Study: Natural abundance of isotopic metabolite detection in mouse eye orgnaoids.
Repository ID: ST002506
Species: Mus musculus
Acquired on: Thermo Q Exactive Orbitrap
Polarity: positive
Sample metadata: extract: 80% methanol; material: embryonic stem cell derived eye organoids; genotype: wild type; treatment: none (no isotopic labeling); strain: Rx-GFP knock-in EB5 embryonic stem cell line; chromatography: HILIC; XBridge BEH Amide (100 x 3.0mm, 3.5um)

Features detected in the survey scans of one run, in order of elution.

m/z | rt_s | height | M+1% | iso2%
175.094 | 1007 | 3.7e5 | - | -
175.147 | 1007 | 3.4e5 | - | -
130.094 | 1007 | 1.9e5 | - | -
144.066 | 1007 | 1.2e5 | - | -
118.060 | 1007 | 7.6e4 | - | -
132.066 | 1008 | 3.6e5 | - | -
94.045 | 1008 | 2.5e5 | - | -
149.113 | 1008 | 1.9e5 | - | -
233.124 | 1008 | 1.4e5 | - | -
143.136 | 1008 | 1.3e5 | - | -
149.082 | 1008 | 1.0e5 | - | -
60.055 | 1008 | 6.5e4 | - | -
175.057 | 1010 | 3.2e5 | - | -
175.150 | 1010 | 2.1e5 | - | -
175.087 | 1010 | 1.7e5 | - | -
173.110 | 1010 | 1.5e5 | - | -
151.123 | 1010 | 1.4e5 | - | -
87.078 | 1010 | 1.3e5 | - | -
133.069 | 1010 | 1.2e5 | - | -
147.948 | 1010 | 1.1e5 | - | -
141.120 | 1010 | 1.0e5 | - | -
116.108 | 1010 | 1.0e5 | - | -
147.101 | 1012 | 4.5e5 | - | -
157.108 | 1012 | 3.3e5 | - | -
118.077 | 1012 | 3.1e5 | - | -
150.094 | 1012 | 3.0e5 | - | -
231.101 | 1012 | 2.1e5 | - | -
191.102 | 1012 | 1.7e5 | - | -
160.125 | 1012 | 1.5e5 | - | -
158.081 | 1012 | 1.3e5 | - | -
180.105 | 1012 | 1.0e5 | - | -
234.143 | 1012 | 9.9e4 | - | -
60.055 | 1012 | 9.0e4 | - | -
119.082 | 1012 | 8.8e4 | - | -
180.113 | 1012 | 8.7e4 | - | -
75.063 | 1012 | 8.3e4 | - | -
89.079 | 1012 | 8.1e4 | - | -
365.187 | 1013 | 6.9e5 | 20 | -
343.193 | 1013 | 2.3e5 | - | -
461.292 | 1013 | 2.3e5 | - | -
